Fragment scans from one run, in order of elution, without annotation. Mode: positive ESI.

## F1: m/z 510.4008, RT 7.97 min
493.290 999
452.286 423
255.186 216
451.329 105
491.826 26

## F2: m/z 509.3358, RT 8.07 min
466.349 999
448.353 939
491.334 170
368.331 41
453.331 34

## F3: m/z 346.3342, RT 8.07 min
272.324 999
254.262 427
135.093 366
121.066 340
328.347 316
95.096 294
81.102 207
97.118 166
149.128 153
172.202 124

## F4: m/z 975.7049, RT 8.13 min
488.353 999
487.306 827
489.338 767
346.374 165
470.349 150
469.371 103
471.422 99
348.335 97

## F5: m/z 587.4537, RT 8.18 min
529.383 999
464.253 132
569.375 121
531.330 81
315.926 80
544.326 74
575.814 73
243.023 67
299.132 63
526.562 59

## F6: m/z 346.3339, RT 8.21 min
272.341 999
328.353 521
254.272 520
135.058 361
121.049 280
79.060 150
310.255 139
209.223 102
151.099 92
269.289 90

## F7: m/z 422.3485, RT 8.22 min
255.233 999
326.376 121
320.715 67
146.109 46
125.000 45
289.087 44
270.038 42
169.794 40
203.776 40
394.660 40

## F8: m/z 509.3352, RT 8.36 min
466.294 999
448.283 124
509.337 108
346.335 68

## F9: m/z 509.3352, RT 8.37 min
448.295 999
466.282 983
491.280 151
466.915 37
453.358 26

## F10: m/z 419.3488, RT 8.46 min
401.377 999
355.437 932
383.455 319
387.345 303
325.099 287
180.091 275
275.243 217
358.876 208
301.218 171
341.297 159

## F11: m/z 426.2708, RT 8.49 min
303.157 999
302.155 884
226.109 323
301.139 209
227.118 186
225.103 167
105.063 116
331.212 75
106.019 69
330.271 46

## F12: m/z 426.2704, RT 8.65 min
105.070 999
106.074 688
107.077 106
331.197 80
424.259 65
303.167 61
252.149 51
226.131 47
408.252 28
146.136 27

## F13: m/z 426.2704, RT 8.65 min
303.149 999
302.125 748
226.113 300
227.117 211
301.160 163
225.119 123
331.232 97
104.997 87
106.049 51
330.256 36

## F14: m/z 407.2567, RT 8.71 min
164.979 999
126.962 665
183.002 310
109.065 136
281.250 108
225.183 81
169.001 75
389.345 57
392.237 48

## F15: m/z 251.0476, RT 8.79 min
233.250 999
208.176 279
193.227 263
209.216 202
132.132 157
215.269 136
223.231 109
209.943 79
123.102 67
175.209 56

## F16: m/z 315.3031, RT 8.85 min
187.012 999
297.309 494
241.170 460
298.241 274
271.222 272
254.318 221
259.135 181
213.126 141
256.257 132
125.951 118

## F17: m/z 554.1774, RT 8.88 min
511.358 999
537.464 738
536.372 432
387.364 271
495.932 210
386.290 180
339.366 116
510.054 115
518.519 113
492.586 84

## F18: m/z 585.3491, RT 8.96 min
418.258 999
568.513 975
372.358 526
527.555 512
567.343 443
371.406 406
386.342 347
313.307 313
524.984 201
329.156 183

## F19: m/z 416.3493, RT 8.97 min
381.178 999
399.215 318
380.433 306
398.374 300
330.185 152
358.079 86
311.217 69
250.066 65
294.089 46
392.862 44

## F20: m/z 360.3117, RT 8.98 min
343.358 999
342.319 467
325.053 265
277.220 260
324.097 236
318.189 223
300.238 206
315.232 160
306.269 143
338.240 140

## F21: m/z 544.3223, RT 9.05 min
391.183 999
526.359 919
527.300 591
459.165 276
474.362 197
329.157 169
403.334 161
486.150 132
451.336 132
482.981 128

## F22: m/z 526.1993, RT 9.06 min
507.336 999
508.352 972
509.372 840
327.197 818
183.997 776
391.139 657
184.981 375
287.173 367
403.234 338
468.075 283

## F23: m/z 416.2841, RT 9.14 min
381.236 999
380.431 182
399.330 173
330.260 101
398.319 77
379.389 65
357.325 40
356.345 36
295.338 31
322.080 26

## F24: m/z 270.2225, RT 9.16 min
253.116 999
252.192 880
228.180 449
212.023 315
82.117 220
176.984 206
158.186 160
140.141 152
167.143 148
141.162 143

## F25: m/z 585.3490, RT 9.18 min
567.446 999
540.646 307
526.792 290
371.255 283
491.402 281
568.493 280
463.180 277
499.084 266
372.382 207
454.999 189

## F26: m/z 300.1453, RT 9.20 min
300.146 999
272.296 271
282.280 107
133.031 6
99.001 6

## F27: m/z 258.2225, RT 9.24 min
258.223 999
172.223 6
211.138 6
201.129 6
175.912 6

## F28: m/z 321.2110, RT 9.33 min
304.140 999
198.179 850
303.302 759
279.239 685
105.094 266
197.206 256
293.238 248
195.044 189
260.963 158
122.084 145

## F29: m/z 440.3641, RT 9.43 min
423.324 999
381.366 962
422.331 583
380.267 443
99.136 419
384.244 298
395.459 140
405.412 134
254.319 127
383.348 122

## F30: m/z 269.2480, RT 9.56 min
269.248 999
95.085 6

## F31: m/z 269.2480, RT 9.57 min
251.182 999
252.097 151
233.068 149
227.243 130
209.072 94
156.988 94
211.054 83
223.188 77
95.112 68
215.037 65

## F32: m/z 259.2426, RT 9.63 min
259.246 999
135.117 272
149.133 131
177.165 105
125.133 103
109.101 71
203.180 66
189.164 66
163.149 58
121.102 36

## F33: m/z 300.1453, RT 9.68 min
283.223 999
282.163 274
254.289 174
226.238 130
272.272 127
240.243 108
184.212 82
109.051 65
159.094 65
264.177 50

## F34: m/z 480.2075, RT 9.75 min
295.210 999
313.221 461
225.132 105
257.158 60
243.142 57
157.106 33
279.235 23
295.183 20

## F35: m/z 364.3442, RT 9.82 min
272.325 999
346.354 727
290.317 703
271.333 242
345.339 201
347.369 139
270.242 30
344.388 27
248.156 21

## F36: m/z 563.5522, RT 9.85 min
473.281 999
467.942 907
473.882 865
355.991 668
427.128 586
546.446 555
552.142 536
291.173 461
503.361 394
282.265 390

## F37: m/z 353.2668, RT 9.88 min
335.220 999
279.181 562
336.247 411
321.185 249
317.376 142
289.257 125
307.216 120
221.213 102
310.161 93
265.179 92

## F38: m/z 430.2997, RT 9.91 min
395.099 999
370.233 250
296.248 145
283.314 94
344.341 77
413.316 76
393.702 65
412.297 60
369.195 55
311.199 41

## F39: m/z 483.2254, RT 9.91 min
369.232 999
313.206 944
295.195 611
331.217 119
483.224 40
387.244 38
389.238 26

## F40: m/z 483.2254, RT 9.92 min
369.135 999
389.133 242
295.127 108
465.233 51

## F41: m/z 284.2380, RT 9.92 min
284.239 999
267.262 14
249.249 8
149.126 6
144.938 6
271.071 5
102.881 5
159.065 5

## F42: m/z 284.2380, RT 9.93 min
267.214 999
266.298 448
249.246 359
264.317 63
151.077 62
214.222 58
231.256 56
248.279 48
130.137 44
179.147 43

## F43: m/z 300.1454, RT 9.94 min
282.244 999
283.287 887
241.180 320
254.311 214
240.199 177
200.053 135
136.146 118
199.251 102
253.261 75
258.243 71

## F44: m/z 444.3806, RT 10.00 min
386.294 999
370.314 480
426.050 351
384.271 279
403.169 200
325.236 151
427.199 147
408.315 81
322.397 63
289.235 61

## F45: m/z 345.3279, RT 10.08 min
271.309 999
253.290 296
270.308 219
289.278 215
252.290 99
327.325 62
135.100 49
121.084 42
113.114 24
251.288 22

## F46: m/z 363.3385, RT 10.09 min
271.266 999
289.277 647
345.333 591
270.278 231
253.281 229
344.344 171
252.263 67
247.162 47
269.273 28

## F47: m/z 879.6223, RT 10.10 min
402.293 999
328.255 939
346.266 488
516.286 377
384.282 26
372.284 26
401.287 25
364.275 24
328.283 24

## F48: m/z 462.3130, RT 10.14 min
328.255 999
346.266 588
402.292 102
462.317 33

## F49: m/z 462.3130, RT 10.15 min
402.312 999
328.273 102
402.942 45

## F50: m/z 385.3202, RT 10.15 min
367.371 999
324.373 807
311.252 182
366.427 104
315.261 100
368.405 98
219.182 87
255.323 81
329.228 78
296.231 76

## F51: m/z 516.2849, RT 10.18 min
328.255 999
346.266 534
402.292 433
516.288 34

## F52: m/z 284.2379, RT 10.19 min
284.238 999
284.296 815
284.266 66
284.146 31
283.225 28
284.217 19
284.330 19
283.259 18
283.284 13
284.054 10

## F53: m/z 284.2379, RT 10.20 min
267.247 999
249.255 543
266.192 412
225.159 222
163.160 107
248.159 94
214.168 71
186.146 63
181.098 62
228.254 61

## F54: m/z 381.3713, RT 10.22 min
292.292 999
364.383 958
363.310 902
210.236 412
346.422 277
321.122 165
323.057 149
299.263 131
335.403 117
251.166 104

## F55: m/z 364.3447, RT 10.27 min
272.270 999
290.239 715
346.282 551
271.267 253
254.185 193
345.314 191
289.308 71
270.135 50
248.170 35
344.382 28

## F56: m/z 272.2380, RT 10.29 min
254.298 999
211.968 972
255.269 250
135.106 160
213.145 118
121.125 114
253.074 89
240.206 77
158.144 55
230.082 55

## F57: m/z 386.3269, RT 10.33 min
386.325 999
230.099 50
257.273 36
271.296 31
134.081 30
189.174 30
285.709 29
325.198 29
226.117 28
248.313 28

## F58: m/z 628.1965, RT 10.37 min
415.221 999
611.302 468
610.467 465
617.246 370
355.155 321
222.971 316
526.801 245
323.247 232
569.469 228
514.370 211

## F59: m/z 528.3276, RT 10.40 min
225.052 999
301.078 640
131.015 616
433.224 131
197.039 114
147.064 107
405.205 103
329.266 53
303.168 49
121.063 32

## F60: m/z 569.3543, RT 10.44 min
552.513 999
511.240 605
295.257 319
540.154 314
381.468 302
533.497 298
551.466 283
509.352 281
403.373 225
409.459 223

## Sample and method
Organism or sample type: Homo sapiens
Mass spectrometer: LTQ Orbitrap Velos
Material: cells
Treatment: SARS-CoV-2 infection (USA-WA1/2020)
Strain: HEK293T-ACE2
Dataset: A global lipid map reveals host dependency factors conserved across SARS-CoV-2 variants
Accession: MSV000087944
